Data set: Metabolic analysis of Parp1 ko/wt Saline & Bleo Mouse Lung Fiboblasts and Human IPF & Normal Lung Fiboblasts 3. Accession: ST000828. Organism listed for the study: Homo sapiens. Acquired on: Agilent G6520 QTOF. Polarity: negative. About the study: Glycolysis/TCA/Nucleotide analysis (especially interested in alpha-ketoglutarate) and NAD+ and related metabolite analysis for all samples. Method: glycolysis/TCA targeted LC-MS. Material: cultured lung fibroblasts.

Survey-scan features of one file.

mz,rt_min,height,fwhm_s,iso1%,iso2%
1007.987,22.02,5.5e2,18,-,-
196.901,22.04,6.8e2,19,-,-
311.905,22.04,5.3e2,11,-,-
332.914,22.07,9.8e2,43,-,-
474.846,22.07,8.0e2,12,-,-
378.986,22.07,6.5e2,10,-,-
116.928,22.07,6.2e2,38,-,-
171.103,22.07,5.3e2,7,-,-
155.946,22.09,9.6e2,104,-,-
996.278,22.09,6.8e2,6,-,-
661.943,22.09,5.5e2,10,-,-
136.891,22.12,9.4e2,39,-,-
184.985,22.12,8.3e2,24,-,-
156.943,22.12,7.0e2,9,-,-
436.052,22.12,5.7e2,10,-,-
447.999,22.12,4.9e2,12,-,-
581.956,22.14,7.6e2,9,-,-
158.925,22.14,6.2e2,11,-,-
396.864,22.16,9.1e2,16,-,-
978.972,22.16,6.7e2,21,-,-
196.905,22.16,6.6e2,9,-,-
489.284,22.16,6.3e2,15,-,-
176.894,22.16,5.8e2,8,-,-
173.079,22.17,5.1e2,16,-,-
882.029,22.19,8.0e2,19,-,-
292.894,22.19,6.7e2,8,-,-
1177.237,22.19,5.7e2,68,-,-
940.003,22.19,5.4e2,30,-,-
241.220,22.19,5.0e2,5,-,-
294.993,22.21,7.4e2,17,-,-
119.135,22.22,1.0e3,8,-,-
378.987,22.22,6.3e2,11,-,-
235.178,22.22,5.4e2,11,-,-
259.920,22.24,1.1e3,53,-,-
338.992,22.24,9.4e2,29,-,-
248.042,22.24,7.6e2,76,-,-
474.840,22.24,7.5e2,11,-,-
177.037,22.24,5.8e2,11,-,-
329.920,22.24,5.1e2,28,-,-
470.254,22.26,6.6e2,40,-,-
335.901,22.26,6.0e2,31,-,-
260.913,22.26,5.5e2,9,-,-
115.078,22.27,7.1e2,7,-,-
209.068,22.27,5.9e2,30,-,-
311.910,22.29,5.8e2,19,-,-
338.897,22.29,5.2e2,22,-,-
241.217,22.31,7.6e2,11,-,-
581.951,22.31,4.9e2,25,-,-
306.075,22.31,4.9e2,32,-,-
156.945,22.32,1.0e3,16,-,-
255.821,22.32,8.8e2,17,-,-
263.058,22.34,6.9e2,7,-,-
195.907,22.34,5.2e2,13,-,-
337.892,22.34,5.0e2,19,-,-
115.075,22.37,7.2e2,22,-,-
259.021,22.37,6.2e2,17,-,-
171.137,22.39,7.0e2,29,-,-
116.971,22.41,8.6e2,18,-,-
195.032,22.42,6.1e2,26,-,-
197.806,22.42,5.5e2,13,-,-
257.818,22.44,9.1e2,36,-,-
259.917,22.44,8.1e2,7,-,-
325.015,22.44,6.7e2,19,-,-
310.899,22.46,7.5e2,26,-,-
332.912,22.46,7.4e2,7,-,-
223.023,22.46,6.3e2,6,-,-
728.996,22.46,5.5e2,14,-,-
331.921,22.49,5.4e2,19,-,-
287.910,22.52,7.3e2,35,-,-
329.920,22.52,7.0e2,4,-,-
211.933,22.52,5.2e2,16,-,-
635.358,22.52,4.9e2,18,-,-
209.068,22.52,4.9e2,12,-,-
112.987,22.54,6.5e2,16,-,-
197.807,22.54,5.9e2,24,-,-
196.903,22.55,6.7e2,13,-,-
978.978,22.60,6.0e2,23,-,-
223.019,22.60,5.6e2,8,-,-
313.907,22.62,6.1e2,33,-,-
272.879,22.64,8.8e2,7,-,-
171.101,22.64,7.6e2,34,-,-
255.823,22.64,6.3e2,21,-,-
364.886,22.64,6.0e2,31,-,-
136.891,22.65,1.1e3,63,-,-
338.986,22.65,6.5e2,10,-,-
709.942,22.65,5.8e2,38,-,-
259.918,22.67,6.5e2,15,-,-
241.219,22.67,5.1e2,10,-,-
292.888,22.69,1.0e3,6,-,-
503.276,22.69,5.1e2,15,-,-
241.215,22.70,9.4e2,10,-,-
177.039,22.70,6.7e2,12,-,-
856.983,22.72,7.9e2,35,-,-
121.034,22.72,6.6e2,22,-,-
195.033,22.72,5.6e2,22,-,-
487.283,22.74,9.7e2,64,-,-
331.915,22.74,5.4e2,8,-,-
171.104,22.75,6.2e2,19,-,-
335.899,22.77,6.1e2,13,-,-
211.933,22.79,5.7e2,17,-,-
192.956,22.79,5.2e2,19,-,-
260.919,22.82,7.1e2,33,-,-
284.268,22.82,6.4e2,14,-,-
121.030,22.85,6.1e2,14,-,-
197.041,22.87,1.1e3,33,-,-
263.052,22.87,7.2e2,27,-,-
171.101,22.87,6.7e2,7,-,-
324.948,22.87,5.6e2,14,-,-
1005.971,22.89,8.5e2,25,-,-
426.019,22.89,8.2e2,17,-,-
305.022,22.89,6.6e2,20,-,-
195.904,22.89,6.6e2,27,-,-
171.137,22.89,5.7e2,15,-,-
882.020,22.90,7.1e2,16,-,-
121.033,22.90,6.4e2,19,-,-
534.808,22.90,5.2e2,15,-,-
338.989,22.94,7.6e2,19,-,-
474.841,22.94,7.3e2,31,-,-
209.065,22.94,6.5e2,51,-,-
177.037,22.94,5.0e2,4,-,-
276.931,22.95,7.8e2,60,-,-
563.938,22.95,5.9e2,11,-,-
978.980,22.95,5.4e2,17,-,-
396.863,22.97,7.3e2,40,-,-
129.090,22.97,6.1e2,25,-,-
313.904,22.97,5.5e2,16,-,-
331.918,22.97,5.4e2,11,-,-
378.987,22.99,7.3e2,23,-,-
310.902,23.00,7.1e2,29,-,-
426.019,23.02,6.1e2,17,-,-
958.242,23.02,5.7e2,7,-,-
693.964,23.04,5.0e2,9,-,-
287.908,23.05,6.7e2,6,-,-
197.806,23.07,4.9e2,12,-,-
1005.971,23.09,8.3e2,45,-,-
1080.006,23.10,7.7e2,31,-,-
186.971,23.10,5.0e2,24,-,-
171.135,23.12,5.2e2,7,-,-
195.031,23.13,6.1e2,16,-,-
255.819,23.13,5.9e2,8,-,-
364.889,23.13,5.0e2,5,-,-
285.045,23.15,5.2e2,12,-,-
235.181,23.15,5.2e2,22,-,-
983.295,23.15,5.1e2,9,-,-
259.021,23.15,4.9e2,8,-,-
263.049,23.17,7.0e2,12,-,-
271.080,23.17,5.1e2,10,-,-
314.905,23.18,9.1e2,10,-,-
241.214,23.18,7.8e2,12,-,-
978.972,23.18,6.2e2,20,-,-
121.029,23.18,6.1e2,18,-,-
294.992,23.20,5.7e2,17,-,-
233.922,23.22,1.1e3,25,-,-
256.234,23.22,9.6e2,16,-,-
184.986,23.22,6.5e2,7,-,-
208.071,23.23,8.6e2,29,-,-
329.920,23.23,5.9e2,21,-,-
470.254,23.23,5.1e2,33,-,-
211.930,23.25,5.9e2,62,-,-
171.136,23.27,6.9e2,37,-,-
219.845,23.27,5.3e2,18,-,-
331.916,23.27,5.2e2,7,-,-
311.905,23.28,6.6e2,14,-,-
489.277,23.28,5.8e2,35,-,-
177.041,23.28,5.8e2,13,-,-
364.890,23.28,5.1e2,7,-,-
757.982,23.30,5.6e2,46,-,-
396.864,23.33,6.7e2,36,-,-
329.928,23.33,6.2e2,7,-,-
313.907,23.33,5.7e2,39,-,-
310.901,23.35,8.7e2,58,-,-
276.930,23.37,6.0e2,14,-,-
581.956,23.38,6.7e2,33,-,-
325.014,23.38,5.1e2,25,-,-
259.920,23.40,7.3e2,38,-,-
1080.011,23.40,7.3e2,23,-,-
311.911,23.40,5.6e2,6,-,-
234.921,23.42,1.0e3,7,-,-
263.053,23.42,7.6e2,23,-,-
372.967,23.42,6.1e2,20,-,-
197.806,23.42,5.5e2,6,-,-
305.024,23.43,5.0e2,13,-,-
337.896,23.45,6.6e2,8,-,-
335.902,23.45,6.5e2,34,-,-
112.985,23.47,5.0e2,38,-,-
162.837,23.47,5.0e2,7,-,-
193.053,23.48,1.0e3,49,-,-
241.218,23.48,5.3e2,25,-,-
212.929,23.50,5.6e2,8,-,-
314.903,23.52,9.7e2,14,-,-
143.106,23.52,8.1e2,76,-,-
208.073,23.53,9.9e2,7,-,-
171.139,23.55,6.2e2,8,-,-
1008.002,23.57,9.9e2,8,-,-
116.970,23.57,9.2e2,12,-,-
305.023,23.57,8.9e2,4,-,-
276.933,23.57,8.6e2,23,-,-
939.997,23.57,6.0e2,25,-,-
260.918,23.57,5.5e2,28,-,-
173.075,23.57,5.1e2,18,-,-
